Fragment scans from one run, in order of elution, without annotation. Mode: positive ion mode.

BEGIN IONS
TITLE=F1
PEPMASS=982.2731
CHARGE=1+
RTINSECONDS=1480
221.188 5
249.078 5
251.012 3
265.095 4
267.036 11
269.085 5
281.069 84
282.065 33
283.062 26
285.097 4
295.238 4
299.010 25
300.075 9
301.027 10
325.010 4
326.076 3
327.079 6
341.035 40
342.074 19
343.042 17
355.089 52
356.097 27
357.095 26
358.995 9
360.031 3
361.074 5
415.036 10
416.110 5
417.178 4
429.115 100
430.107 61
431.113 75
503.133 73
504.134 52
505.152 75
965.211 20
END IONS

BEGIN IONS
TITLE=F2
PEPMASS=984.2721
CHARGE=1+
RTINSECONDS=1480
221.185 6
267.082 14
269.039 8
281.071 51
282.080 34
283.050 50
284.026 13
285.094 10
299.098 16
300.090 7
301.017 15
327.022 8
341.134 23
342.078 13
343.056 25
344.127 9
355.104 32
356.092 23
357.114 40
358.076 16
359.057 13
360.078 7
361.075 8
417.082 10
429.106 54
430.140 55
431.104 100
432.144 46
433.120 27
503.141 27
504.211 42
505.142 83
506.138 39
507.156 36
966.872 11
967.490 17
END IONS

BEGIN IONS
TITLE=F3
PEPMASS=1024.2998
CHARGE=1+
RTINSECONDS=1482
228.166 39
250.018 85
301.264 69
309.090 29
429.240 65
669.220 44
670.127 44
750.617 55
773.376 64
854.726 100
889.665 55
897.704 30
937.047 47
940.227 48
978.708 46
981.818 29
986.725 40
995.849 28
1007.155 81
1007.797 35
1012.677 87
END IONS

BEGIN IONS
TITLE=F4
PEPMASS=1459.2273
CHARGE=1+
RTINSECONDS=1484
1159.232 3
1160.277 6
1174.198 4
1234.131 13
1247.579 7
1248.289 32
1261.444 7
1262.290 25
1322.099 27
1335.649 41
1336.336 100
1337.347 3
1351.590 11
1352.319 17
1353.104 3
1371.485 4
1409.511 9
1410.356 18
1423.602 25
1424.415 45
1425.620 3
1426.478 10
1441.733 8
1442.390 3
END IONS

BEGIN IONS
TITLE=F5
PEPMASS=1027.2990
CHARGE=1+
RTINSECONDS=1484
207.091 11
222.023 11
267.091 25
267.985 10
281.149 100
282.149 24
283.179 14
285.121 15
299.079 32
314.940 11
325.065 20
327.194 11
341.118 55
342.089 12
355.178 81
356.186 76
358.897 15
415.143 40
416.206 42
429.239 85
430.163 72
490.197 32
503.207 21
504.208 34
563.353 18
564.298 16
595.405 10
795.112 11
805.067 12
881.983 9
914.142 15
939.070 33
969.027 10
994.479 14
1001.112 19
1009.232 24
END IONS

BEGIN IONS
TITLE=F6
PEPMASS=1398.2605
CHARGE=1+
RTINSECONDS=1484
817.056 2
951.033 3
966.311 3
979.539 2
1026.345 2
1040.182 4
1085.170 2
1086.050 3
1099.222 7
1100.207 11
1114.224 6
1127.828 2
1147.230 3
1173.028 3
1174.183 24
1187.334 10
1188.315 34
1201.353 3
1202.218 6
1261.179 5
1262.317 17
1274.550 4
1275.477 38
1276.294 100
1290.340 3
1291.401 12
1292.278 30
1292.978 5
1349.628 10
1350.321 29
1363.162 4
1364.290 23
1365.275 2
1366.459 12
1381.704 5
1382.447 5
END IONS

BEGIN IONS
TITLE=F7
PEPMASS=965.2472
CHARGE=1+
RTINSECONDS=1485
349.362 8
355.088 9
409.922 6
602.785 7
607.701 6
635.599 14
654.629 8
655.594 7
671.464 6
680.429 8
691.490 20
694.732 12
743.050 18
789.714 7
795.674 8
834.001 8
834.685 9
847.527 9
851.426 10
861.346 12
877.124 25
877.900 9
904.678 15
905.489 13
906.204 10
907.219 19
908.023 8
926.663 7
929.237 15
929.890 23
930.880 12
935.920 8
946.847 53
947.806 100
948.879 15
949.627 6
END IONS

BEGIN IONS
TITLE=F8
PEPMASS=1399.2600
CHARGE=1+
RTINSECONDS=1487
805.172 2
1028.160 4
1088.137 2
1101.195 4
1102.302 8
1114.261 3
1115.371 5
1116.272 5
1130.430 2
1175.083 9
1176.225 17
1187.629 2
1189.144 17
1190.261 44
1200.890 2
1204.237 5
1237.290 2
1263.152 7
1264.328 17
1276.512 15
1277.644 62
1278.454 100
1280.569 3
1292.190 5
1293.550 19
1294.395 21
1295.162 2
1298.390 3
1350.856 5
1352.334 34
1365.485 7
1366.339 23
1367.282 3
1368.521 6
1383.151 3
1384.482 9
END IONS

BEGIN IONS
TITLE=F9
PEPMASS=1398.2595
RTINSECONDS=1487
1025.180 2
1085.313 2
1099.170 7
1113.233 6
1173.301 6
1187.171 29
1201.221 4
1261.299 16
1275.213 100
1291.208 26
1310.336 3
1348.484 3
1349.418 14
1363.288 15
1365.411 4
1380.381 2
1381.393 3
END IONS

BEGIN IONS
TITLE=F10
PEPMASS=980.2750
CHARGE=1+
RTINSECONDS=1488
104.947 2
127.840 3
147.066 13
149.045 93
167.055 14
200.965 3
202.829 3
207.032 11
209.011 4
221.084 99
225.042 57
239.094 43
253.951 3
253.974 2
259.906 2
266.998 12
281.051 97
283.027 4
285.009 33
295.104 8
299.061 100
326.966 10
341.017 92
344.975 23
355.069 100
359.028 97
400.984 19
415.036 47
418.991 7
429.088 24
460.946 4
475.001 8
503.114 4
531.405 3
657.699 3
END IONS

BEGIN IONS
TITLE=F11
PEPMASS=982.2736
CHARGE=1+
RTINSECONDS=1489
221.135 4
223.130 5
249.007 11
265.117 9
266.973 14
269.123 6
281.062 68
282.056 37
283.129 31
285.062 6
299.004 18
300.101 7
301.153 12
325.108 10
327.025 8
328.905 5
341.150 29
342.108 19
343.052 15
355.155 56
356.092 28
357.155 31
359.216 9
360.342 5
415.150 9
417.186 11
429.090 97
430.128 56
431.210 100
503.163 66
504.145 44
505.225 80
727.199 7
964.086 6
964.745 5
965.392 16
END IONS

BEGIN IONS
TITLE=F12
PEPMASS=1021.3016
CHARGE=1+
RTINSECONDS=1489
289.324 11
323.032 13
380.031 11
427.048 12
461.439 14
583.689 25
616.170 21
641.379 12
663.949 100
673.268 11
675.165 15
676.795 16
688.369 16
732.822 10
757.644 15
779.213 7
796.249 17
798.709 7
805.377 7
859.664 7
891.131 8
910.074 21
925.762 20
940.014 34
959.284 22
961.042 37
961.968 60
979.846 31
984.004 12
985.227 54
992.921 7
995.597 11
1003.840 51
1006.757 10
1007.792 15
1008.782 15
END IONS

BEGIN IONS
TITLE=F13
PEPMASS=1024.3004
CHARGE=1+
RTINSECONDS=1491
308.132 16
385.313 21
431.390 15
450.463 27
493.443 17
503.214 20
538.626 23
549.441 23
575.361 26
581.498 22
637.221 26
639.465 23
664.751 18
685.326 28
696.703 21
723.665 32
768.016 14
794.894 27
814.709 22
823.465 18
824.550 20
877.255 22
888.510 22
923.241 18
926.467 19
935.887 28
965.204 37
966.051 32
987.134 58
988.580 29
989.688 26
990.847 74
996.834 20
1004.831 17
1006.023 100
1006.899 86
END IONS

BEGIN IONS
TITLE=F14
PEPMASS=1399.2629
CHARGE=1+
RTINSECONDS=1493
967.454 2
1026.629 2
1087.265 4
1101.153 7
1115.353 5
1173.235 4
1174.248 3
1175.228 8
1187.429 5
1188.319 13
1189.281 23
1203.338 6
1262.225 7
1263.368 10
1275.392 9
1276.693 41
1277.359 100
1278.173 3
1292.549 9
1293.321 27
1294.920 2
1312.165 2
1350.383 4
1351.328 14
1363.859 2
1365.350 21
1367.312 7
1382.640 4
1383.463 3
END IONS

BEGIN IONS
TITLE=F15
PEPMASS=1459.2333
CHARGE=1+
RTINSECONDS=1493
595.228 19
663.555 51
744.224 84
1107.150 35
1236.889 28
1248.621 48
1249.308 65
1297.136 29
1297.941 31
1327.964 34
1337.124 27
1371.113 52
1372.007 86
1372.779 16
1389.285 100
1403.140 64
1411.120 37
1413.073 40
1414.669 20
1425.573 23
1442.687 46
1443.366 36
1450.209 65
END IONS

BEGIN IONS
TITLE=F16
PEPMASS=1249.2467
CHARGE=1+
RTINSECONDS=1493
966.278 2
967.247 5
1040.348 3
1041.170 12
1054.349 3
1055.201 10
1127.382 2
1128.382 11
1129.282 37
1142.696 4
1143.407 6
1162.057 4
1201.415 4
1216.350 15
1217.269 100
1232.662 7
1233.315 19
END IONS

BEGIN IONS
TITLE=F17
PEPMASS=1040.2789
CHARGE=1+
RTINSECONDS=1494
147.065 8
149.045 68
150.044 7
167.055 11
207.032 7
221.084 76
222.085 17
223.063 5
225.043 50
226.043 11
239.095 30
240.095 7
266.999 12
281.051 63
282.051 20
285.009 38
286.009 9
295.105 4
299.061 65
300.062 23
326.967 7
341.017 48
342.018 18
344.976 15
355.069 100
356.070 49
359.028 52
360.028 23
400.985 12
401.984 5
415.036 25
416.036 18
418.993 6
420.000 4
429.089 11
430.088 5
END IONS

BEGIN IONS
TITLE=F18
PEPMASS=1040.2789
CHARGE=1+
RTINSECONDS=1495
147.066 7
149.045 58
167.055 9
207.032 9
209.011 4
221.084 68
223.064 3
225.043 44
239.095 28
266.999 11
268.978 2
281.051 66
283.031 3
285.009 34
295.103 3
299.061 69
324.986 3
326.965 8
341.018 49
344.976 18
355.070 100
359.028 53
400.984 15
415.036 33
418.995 6
429.089 12
460.951 3
475.001 5
489.053 2
END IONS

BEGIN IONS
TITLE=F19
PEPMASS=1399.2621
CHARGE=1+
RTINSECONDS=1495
966.292 2
1099.260 3
1100.238 11
1113.426 4
1114.184 5
1173.510 4
1174.216 9
1187.275 7
1188.234 30
1202.268 7
1262.190 16
1275.174 21
1276.180 100
1276.840 2
1290.467 8
1292.142 37
1292.755 3
1310.931 7
1350.270 20
1363.583 7
1364.359 8
1366.238 4
1381.121 3
1381.860 4
END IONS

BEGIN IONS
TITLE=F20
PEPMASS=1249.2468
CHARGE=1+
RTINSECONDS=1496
952.054 2
966.223 5
1039.369 3
1040.168 14
1053.216 3
1054.281 10
1127.316 9
1128.194 40
1141.330 3
1142.292 13
1161.125 3
1215.683 37
1216.308 100
1231.135 3
1232.215 25
END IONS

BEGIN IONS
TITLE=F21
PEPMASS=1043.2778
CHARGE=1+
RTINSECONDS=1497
265.135 9
267.075 22
268.099 6
269.075 17
281.070 42
282.076 27
283.055 23
284.133 11
285.012 10
287.061 5
299.084 15
299.996 10
301.054 6
325.065 11
341.113 10
342.176 14
343.118 12
355.099 100
356.086 75
357.137 71
358.154 28
359.167 9
415.043 6
416.144 5
429.238 45
430.154 41
431.174 34
432.238 20
503.117 23
504.174 37
505.224 42
506.216 19
982.989 9
984.020 6
1025.537 12
1026.224 7
END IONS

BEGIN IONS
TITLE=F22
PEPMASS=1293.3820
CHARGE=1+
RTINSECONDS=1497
268.230 11
281.102 18
282.159 16
325.138 15
327.168 19
328.168 13
341.104 61
342.231 17
342.980 14
355.164 81
356.109 26
357.109 30
360.020 11
371.156 86
372.273 34
373.235 27
429.110 98
430.251 53
431.100 21
445.311 100
446.211 40
447.194 26
479.370 13
503.287 11
504.243 18
505.226 13
519.175 14
651.360 12
1169.952 13
1190.232 15
1203.474 13
1206.074 19
1234.821 14
1277.195 16
1278.380 27
1280.267 12
END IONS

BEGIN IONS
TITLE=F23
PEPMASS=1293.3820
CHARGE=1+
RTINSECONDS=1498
281.186 16
282.169 6
324.977 26
341.116 47
342.080 19
355.003 100
355.903 14
371.183 78
372.133 47
414.971 8
429.101 76
430.129 24
445.177 68
446.268 22
503.201 21
504.210 20
519.058 14
520.111 14
667.165 5
683.764 6
899.760 7
983.070 5
1013.040 7
1071.021 6
1096.082 5
1100.578 7
1120.418 10
1131.147 6
1189.349 6
1202.246 7
1204.987 25
1234.549 6
1244.098 10
1274.878 5
1276.643 6
1277.407 8
END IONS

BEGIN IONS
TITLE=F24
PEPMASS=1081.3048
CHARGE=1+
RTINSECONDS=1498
437.168 8
503.300 7
509.925 7
590.685 7
653.690 7
671.698 6
779.380 13
783.453 8
793.654 7
823.101 12
823.879 9
851.630 8
854.786 13
909.406 10
937.333 7
951.204 24
957.267 7
963.128 6
993.099 24
994.209 13
996.481 9
1006.768 17
1007.814 8
1020.893 27
1021.787 27
1023.438 8
1025.208 6
1029.202 6
1039.805 9
1043.329 18
1045.016 21
1051.184 15
1054.519 9
1062.987 100
1064.026 58
1074.884 13
END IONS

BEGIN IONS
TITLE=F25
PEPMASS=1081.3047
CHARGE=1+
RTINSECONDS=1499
337.231 12
560.399 15
595.666 11
640.498 13
644.543 16
723.606 16
727.597 24
749.532 22
757.737 13
783.565 28
793.852 12
809.612 12
819.815 12
831.740 39
892.328 13
921.349 14
926.984 21
952.412 26
953.520 26
987.924 12
1009.898 24
1017.550 22
1022.191 41
1023.242 15
1023.968 15
1024.998 30
1025.678 31
1039.493 20
1041.140 27
1045.638 15
1047.065 22
1064.594 46
1065.580 100
1066.252 63
1072.739 12
1075.609 17
END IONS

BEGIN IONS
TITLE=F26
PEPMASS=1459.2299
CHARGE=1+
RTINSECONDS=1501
655.944 6
920.494 8
951.957 7
1024.361 8
1100.210 7
1117.099 4
1169.466 6
1173.704 11
1174.388 4
1189.346 4
1194.864 6
1205.662 6
1213.149 5
1234.063 14
1247.515 11
1248.384 20
1262.118 24
1297.210 4
1322.197 6
1336.066 100
1336.742 13
1342.980 4
1345.647 4
1350.355 10
1351.689 16
1352.317 25
1370.774 26
1371.806 14
1374.010 11
1398.659 9
1404.095 6
1423.084 4
1424.359 12
1441.085 7
1442.300 10
1444.865 6
END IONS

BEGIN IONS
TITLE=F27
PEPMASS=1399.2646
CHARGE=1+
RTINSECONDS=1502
790.454 3
1026.101 2
1028.075 3
1086.125 2
1100.376 4
1101.262 3
1102.108 6
1114.100 3
1115.029 3
1176.150 4
1188.292 7
1189.251 13
1190.184 20
1204.119 2
1263.391 3
1264.240 8
1275.220 4
1276.321 9
1277.362 25
1278.244 100
1280.034 2
1292.340 8
1293.558 15
1294.361 19
1312.974 7
1313.897 5
1316.514 2
1352.072 14
1357.371 4
1365.449 5
1366.198 22
1383.570 3
1384.516 2
END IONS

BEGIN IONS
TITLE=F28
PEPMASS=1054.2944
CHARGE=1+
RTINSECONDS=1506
147.065 12
149.045 82
150.043 8
167.055 10
207.032 9
221.084 91
222.084 21
225.043 62
226.043 12
239.094 36
240.096 8
266.999 12
281.050 76
282.050 22
285.009 38
286.010 12
299.061 74
300.061 26
324.992 3
326.967 6
341.017 52
342.016 20
344.975 15
345.975 7
355.069 100
356.070 56
359.027 50
360.029 23
400.985 13
401.984 8
415.035 28
416.037 16
418.997 3
429.089 12
430.088 8
476.001 4
END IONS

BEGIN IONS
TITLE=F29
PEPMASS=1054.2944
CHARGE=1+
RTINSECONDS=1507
147.065 7
149.045 63
167.055 11
207.032 7
209.012 3
221.084 78
225.042 48
239.094 30
266.999 10
281.050 63
285.009 35
295.101 3
299.061 60
324.985 3
326.965 7
341.017 47
344.976 15
355.069 100
359.028 52
400.984 16
415.036 34
418.994 7
429.087 13
460.953 2
475.004 5
END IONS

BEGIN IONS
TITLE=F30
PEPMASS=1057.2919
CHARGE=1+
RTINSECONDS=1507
147.065 15
149.045 92
151.041 12
167.055 16
207.032 14
221.084 100
222.085 33
223.081 17
225.043 65
226.043 19
227.039 13
239.095 43
267.000 12
281.051 60
282.050 35
283.047 23
285.009 37
286.009 18
287.005 14
299.061 71
300.062 35
301.058 30
341.017 41
342.018 23
343.015 25
344.975 11
355.069 85
356.070 58
357.068 46
358.066 19
359.028 40
360.028 29
361.026 25
415.035 20
416.036 18
417.036 15
END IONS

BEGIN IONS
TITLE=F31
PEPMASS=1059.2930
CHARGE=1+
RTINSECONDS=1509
267.037 17
268.050 10
269.023 15
270.035 7
281.080 36
282.090 25
283.065 40
284.120 17
285.152 13
299.086 10
300.051 10
301.099 11
341.059 15
342.079 8
343.002 15
344.157 8
355.128 70
356.124 72
357.142 100
358.144 65
359.105 28
360.071 8
429.194 31
430.156 33
431.160 51
432.163 41
433.171 19
503.242 13
504.229 22
505.182 42
506.204 49
507.209 23
508.177 11
579.323 8
580.282 8
1042.414 29
END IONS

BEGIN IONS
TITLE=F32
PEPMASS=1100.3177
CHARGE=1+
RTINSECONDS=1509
265.189 26
267.171 34
281.127 66
283.146 9
285.035 9
295.185 10
341.085 67
355.029 100
401.040 10
415.134 12
415.997 17
429.109 84
475.379 15
489.241 9
503.279 23
518.381 8
533.853 12
563.206 12
636.002 14
792.710 19
878.208 14
919.541 10
924.086 13
968.128 9
969.795 14
1012.084 18
1024.004 12
1040.088 11
1040.895 35
1056.077 10
1064.797 8
1074.911 11
1075.863 25
1081.468 57
1082.204 11
1083.043 15
END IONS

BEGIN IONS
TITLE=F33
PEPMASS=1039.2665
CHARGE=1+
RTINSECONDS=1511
255.172 11
431.118 12
555.469 11
560.351 14
581.423 13
652.460 14
719.603 11
803.254 14
806.790 11
841.683 13
849.924 14
856.997 12
873.785 14
951.173 39
953.937 12
965.051 12
976.109 12
979.037 23
980.116 13
981.253 19
986.095 37
993.791 30
994.839 13
995.729 24
996.763 16
1001.831 29
1002.944 21
1003.879 29
1006.640 16
1007.882 16
1008.971 24
1020.530 16
1021.216 100
1022.044 61
1022.970 30
1027.924 13
END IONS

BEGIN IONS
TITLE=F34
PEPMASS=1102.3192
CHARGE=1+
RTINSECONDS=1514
107.059 14
149.045 100
150.043 15
207.032 19
221.084 88
222.084 16
223.065 36
225.042 99
226.044 21
227.022 14
227.038 15
239.096 47
251.812 15
265.811 15
266.997 19
281.050 75
282.052 20
283.055 14
285.009 53
299.061 93
341.015 77
342.019 24
343.017 22
344.975 18
355.069 95
356.069 24
357.066 22
359.027 77
360.028 41
361.025 25
400.986 20
415.035 26
416.033 21
591.924 14
602.894 15
925.878 19
END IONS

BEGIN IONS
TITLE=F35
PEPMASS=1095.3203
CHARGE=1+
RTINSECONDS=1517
307.318 19
383.084 18
390.459 32
577.885 21
671.735 21
693.523 20
701.928 29
740.932 19
743.256 12
770.114 26
809.778 17
821.479 26
826.043 70
847.269 18
867.097 18
896.700 33
909.244 8
938.040 30
976.827 11
1013.943 13
1037.592 37
1038.242 14
1056.680 19
1061.081 40
1061.904 14
1073.037 12
1075.361 14
1079.081 40
1080.275 100
1081.862 17
1084.214 44
1084.815 12
1088.964 29
END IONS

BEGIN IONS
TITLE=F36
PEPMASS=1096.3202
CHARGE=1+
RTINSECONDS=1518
281.231 10
422.657 8
441.436 6
662.754 13
679.330 8
686.668 10
709.730 8
738.028 9
754.936 21
763.938 10
844.148 14
867.623 10
896.257 9
931.685 10
932.922 9
934.599 8
937.972 7
941.195 11
966.534 13
994.201 20
1011.567 6
1021.208 10
1024.017 7
1032.188 13
1034.065 9
1035.003 7
1036.175 24
1041.778 9
1043.722 9
1055.946 7
1060.437 19
1062.804 18
1073.706 8
1077.080 35
1078.169 100
1079.315 33
END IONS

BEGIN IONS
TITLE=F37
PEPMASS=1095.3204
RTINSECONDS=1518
441.476 18
481.188 8
487.241 11
532.326 9
558.495 10
580.210 10
647.576 9
650.941 7
668.398 9
681.582 12
690.579 15
750.745 10
777.786 8
791.721 10
815.840 34
854.052 8
895.047 10
907.117 8
919.631 9
952.423 8
980.010 14
1008.644 7
1019.297 13
1033.346 13
1034.807 20
1035.929 23
1049.435 21
1051.292 30
1058.873 15
1059.617 24
1063.801 17
1074.989 46
1076.022 37
1077.390 63
1078.184 100
1088.936 12
END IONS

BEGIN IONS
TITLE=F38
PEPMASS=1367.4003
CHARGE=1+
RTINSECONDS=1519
325.112 46
326.248 24
327.129 17
329.109 26
341.023 47
355.188 96
356.022 58
357.197 15
359.075 21
371.156 67
371.987 33
373.147 14
429.229 84
430.303 74
445.188 100
446.188 54
447.339 21
503.340 30
505.166 18
519.033 28
520.322 25
1141.795 22
1151.627 14
1192.220 14
1236.993 14
1261.338 30
1278.758 29
1280.257 26
1281.319 21
1325.465 15
1332.146 16
1334.066 19
1334.818 31
1349.380 28
1350.520 40
1351.285 15
END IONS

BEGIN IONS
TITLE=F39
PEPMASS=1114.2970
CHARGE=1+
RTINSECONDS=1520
147.065 12
149.045 78
167.055 13
207.032 8
209.012 7
221.084 84
222.084 18
225.042 63
226.043 13
239.094 35
240.095 5
266.998 13
267.995 6
281.050 71
282.051 22
283.029 5
285.009 50
286.009 12
299.061 69
300.061 26
326.966 8
341.017 64
342.018 26
344.976 17
345.976 5
355.069 100
356.070 47
359.027 74
360.028 30
400.985 17
401.983 7
415.036 23
416.036 12
418.995 6
429.087 19
430.088 11
END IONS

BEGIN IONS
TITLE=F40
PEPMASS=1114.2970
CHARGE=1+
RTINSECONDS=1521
147.065 9
149.045 61
167.055 11
207.032 12
209.012 4
221.084 82
223.063 3
225.043 55
239.095 32
266.999 14
281.051 66
283.031 4
285.009 41
295.102 4
299.061 66
324.986 4
326.965 8
341.017 65
342.996 3
344.976 14
355.069 100
359.028 75
400.984 17
415.036 26
418.996 9
429.088 22
460.950 3
475.004 6
534.965 2
END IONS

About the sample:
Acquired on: LTQ Velos ETD
This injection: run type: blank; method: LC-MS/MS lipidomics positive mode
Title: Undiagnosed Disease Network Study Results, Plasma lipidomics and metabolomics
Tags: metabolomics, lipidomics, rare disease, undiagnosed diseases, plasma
